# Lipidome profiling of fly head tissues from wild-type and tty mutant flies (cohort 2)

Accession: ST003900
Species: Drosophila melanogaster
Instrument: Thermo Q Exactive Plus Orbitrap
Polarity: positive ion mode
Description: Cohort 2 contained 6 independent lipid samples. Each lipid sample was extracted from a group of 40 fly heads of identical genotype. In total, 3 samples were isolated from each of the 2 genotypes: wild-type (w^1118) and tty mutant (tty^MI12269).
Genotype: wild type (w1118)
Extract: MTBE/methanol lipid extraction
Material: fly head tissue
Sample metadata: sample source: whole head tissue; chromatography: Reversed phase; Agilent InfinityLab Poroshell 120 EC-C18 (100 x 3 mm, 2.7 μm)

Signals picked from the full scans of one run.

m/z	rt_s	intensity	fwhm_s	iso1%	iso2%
963.639	625	1.6e6	8	51	18
563.348	631	1.5e6	12	29	6
323.195	631	1.1e7	12	20	2
601.419	631	2.0e6	7	38	9
301.213	633	1.1e7	13	22	2
405.198	633	1.2e6	14	-	-
331.284	633	5.6e6	11	-	-
348.310	633	3.2e6	11	21	2
313.273	633	1.9e6	12	24	3
353.266	634	1.9e7	11	21	2
508.339	635	1.4e6	12	29	5
317.187	636	2.7e6	13	-	-
381.198	643	1.2e6	10	-	-
358.303	646	1.3e6	11	-	-
379.281	647	2.6e7	11	23	3
374.326	647	7.3e6	10	23	-
357.299	647	5.8e6	11	-	-
339.289	647	1.9e6	11	25	-
386.325	648	1.2e6	12	-	-
395.255	648	1.8e6	13	26	3
532.373	649	2.4e6	8	30	4
510.391	649	2.3e6	13	33	6
935.681	651	3.4e6	9	56	16
506.300	651	1.6e6	10	30	7
957.663	651	1.4e6	10	56	16
468.345	651	1.7e8	12	26	4
490.326	651	3.1e7	15	26	3
539.348	651	2.7e6	9	28	5
395.276	658	1.2e6	12	-	-
358.273	659	3.0e6	13	26	4
512.308	659	3.0e6	18	24	-
325.211	662	2.6e7	12	20	2
605.451	662	5.9e6	11	42	8
565.364	662	2.6e6	10	29	5
627.433	662	2.3e6	11	41	9
407.214	662	2.1e6	15	22	3
341.185	662	1.3e6	11	23	8
401.197	662	1.1e6	14	23	-
303.229	666	6.0e6	15	20	2
531.488	666	1.3e6	13	36	-
319.203	666	1.1e6	19	23	9
408.308	669	5.3e6	10	25	3
519.488	671	1.1e6	11	38	7
473.431	673	1.3e6	10	30	4
510.355	675	1.8e6	13	30	-
923.322	678	2.5e6	12	59	18
972.472	678	4.5e6	10	63	23
986.487	678	2.0e6	11	59	23
930.424	680	1.3e6	14	60	19
907.349	681	1.5e7	13	61	17
902.394	681	8.0e6	12	59	18
885.367	681	7.0e6	12	55	16
907.850	681	2.1e6	8	-	-
904.871	682	1.6e6	8	115	-
301.211	686	5.0e6	10	18	1
381.297	686	4.0e6	13	23	3
383.213	686	1.4e6	10	23	-
437.287	687	1.1e6	14	-	-
432.332	689	1.5e6	13	-	-
327.227	694	1.8e7	11	20	-
409.230	694	2.5e6	12	23	3
484.436	694	1.2e6	12	31	-
609.482	696	1.1e6	9	39	-
310.274	698	4.4e6	9	21	2
315.229	698	4.0e6	9	22	-
780.480	699	5.1e6	16	-	-
358.308	699	1.5e6	11	-	-
496.376	700	1.1e7	13	28	4
518.358	700	3.7e6	12	30	-
781.484	701	2.5e6	17	-	-
802.462	702	1.8e6	17	49	14
413.266	703	2.9e6	11	-	-
391.284	705	4.7e6	12	27	-
478.389	705	3.1e6	12	31	5
393.297	708	4.8e6	12	24	-
458.420	709	3.6e6	12	-	-
388.342	710	1.6e6	13	23	-
472.436	710	1.2e6	13	34	6
371.315	711	5.9e6	13	25	3
874.543	713	1.4e6	12	54	-
782.496	719	1.5e7	16	47	-
804.478	719	5.6e6	15	47	-
826.460	719	1.7e6	15	-	-
367.318	720	9.9e6	10	23	3
345.336	720	1.8e6	11	25	3
362.362	720	1.5e6	11	23	3
393.333	726	1.6e6	11	26	-
376.297	728	3.2e6	12	24	7
425.446	728	1.7e6	7	27	-
383.399	730	4.8e6	12	26	-
697.657	730	4.5e6	9	52	-
340.348	730	2.0e6	12	-	-
312.289	730	3.7e6	11	-	-
317.245	731	4.0e6	11	-	-
338.341	731	7.7e7	12	25	-
876.558	731	4.7e6	12	52	13
881.514	731	3.0e6	12	50	17
675.675	731	2.9e6	8	45	-
859.532	731	1.3e6	11	54	-
360.323	732	7.0e7	12	24	3
